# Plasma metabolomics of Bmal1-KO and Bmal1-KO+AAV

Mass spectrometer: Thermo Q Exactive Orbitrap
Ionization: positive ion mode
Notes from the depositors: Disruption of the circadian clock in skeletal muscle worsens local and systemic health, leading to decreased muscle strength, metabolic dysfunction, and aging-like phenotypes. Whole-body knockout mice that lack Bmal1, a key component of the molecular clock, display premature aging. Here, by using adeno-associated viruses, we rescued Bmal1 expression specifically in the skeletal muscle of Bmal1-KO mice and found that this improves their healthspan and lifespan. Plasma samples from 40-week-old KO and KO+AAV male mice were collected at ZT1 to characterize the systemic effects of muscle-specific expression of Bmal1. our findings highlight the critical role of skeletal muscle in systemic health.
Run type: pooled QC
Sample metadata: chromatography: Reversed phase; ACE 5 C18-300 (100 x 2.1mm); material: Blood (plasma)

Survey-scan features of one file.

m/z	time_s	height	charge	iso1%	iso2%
113.057	108	1.0e5	-	-	-
191.000	108	5.6e4	-	-	-
103.539	108	4.7e4	-	-	-
260.105	109	8.8e4	-	-	-
282.087	109	6.8e4	-	-	-
116.107	110	3.3e4	-	-	-
84.960	110	2.8e5	-	-	-
143.143	112	1.0e5	-	-	-
93.037	115	5.9e4	-	-	-
83.022	115	2.5e5	-	-	-
105.003	117	2.0e5	-	-	-
102.970	117	1.8e5	-	-	-
120.981	117	5.7e4	-	-	-
151.008	117	4.2e4	-	-	-
123.014	117	3.9e4	-	-	-
107.001	117	3.3e4	-	-	-
130.050	118	3.0e5	-	-	-
204.993	118	1.4e5	-	-	-
212.094	118	6.8e4	-	-	-
110.060	118	3.7e4	-	-	-
103.087	118	3.7e4	-	-	-
92.058	118	3.5e4	-	-	-
132.998	118	6.1e4	-	-	-
276.986	121	1.1e5	-	-	-
262.164	121	6.5e4	-	-	-
186.007	121	3.8e4	-	-	-
122.068	121	3.4e4	-	-	-
131.515	121	2.0e5	-	-	-
187.939	121	4.3e4	-	-	-
191.971	121	4.3e4	-	-	-
138.025	121	3.5e4	-	-	-
163.038	121	3.4e4	-	-	-
236.997	121	2.0e5	-	-	-
137.524	121	1.9e5	-	-	-
89.108	121	1.2e5	-	-	-
159.065	121	1.2e5	-	-	-
281.007	121	7.2e4	-	-	-
114.521	121	5.3e4	-	-	-
205.085	121	4.8e4	-	-	-
74.097	121	3.4e4	-	-	-
233.013	121	3.4e4	-	-	-
261.008	121	2.5e5	1	19	-
146.529	121	9.8e4	-	-	-
262.996	121	3.6e5	-	-	-
219.993	121	2.7e5	2	14	-
124.507	121	1.3e5	-	-	-
429.024	121	8.5e4	-	-	-
519.138	121	6.7e4	-	-	-
138.135	121	5.7e4	-	-	-
189.507	121	5.7e4	-	-	-
221.493	121	5.0e4	-	-	-
616.036	121	5.0e4	-	-	-
294.959	121	4.5e4	-	-	-
140.985	121	4.3e4	-	-	-
374.098	122	2.8e5	-	-	-
292.957	122	1.2e5	-	-	-
375.095	122	9.1e4	-	-	-
105.070	122	9.1e4	-	-	-
256.030	122	7.2e4	-	-	-
148.096	122	6.6e4	-	-	-
115.502	122	5.6e4	-	-	-
436.341	122	5.6e4	-	-	-
73.045	122	4.8e4	-	-	-
416.013	122	4.4e4	-	-	-
196.976	122	9.7e4	-	-	-
170.096	122	5.0e4	-	-	-
264.963	122	4.5e4	-	-	-
121.065	122	3.6e5	-	-	-
85.065	122	1.7e5	-	-	-
113.505	122	9.0e4	-	-	-
119.089	122	3.6e5	-	-	-
117.018	122	1.3e5	-	-	-
279.158	122	1.3e5	-	-	-
163.075	122	1.1e5	-	-	-
149.059	122	9.3e4	-	-	-
211.168	122	5.9e4	-	-	-
222.112	122	5.4e4	-	-	-
73.047	122	4.5e4	-	-	-
224.076	122	3.5e4	-	-	-
223.063	122	1.9e5	-	-	-
183.080	122	1.3e5	-	-	-
309.523	122	1.1e5	-	-	-
146.081	122	1.1e5	-	-	-
158.154	122	7.6e4	-	-	-
221.992	122	6.3e4	-	-	-
166.025	123	9.0e4	-	-	-
167.997	123	7.4e4	-	-	-
133.065	123	6.3e4	-	-	-
232.987	123	2.6e5	-	-	-
435.976	123	1.9e5	-	-	-
445.119	123	1.1e5	-	-	-
404.033	123	1.1e5	-	-	-
291.010	123	8.8e4	-	-	-
115.003	123	3.1e5	-	-	-
428.977	123	3.0e5	-	-	-
615.034	123	2.3e5	-	-	-
310.017	123	1.6e5	-	-	-
441.978	123	1.5e5	-	-	-
165.039	123	1.4e5	-	-	-
433.977	123	1.4e5	-	-	-
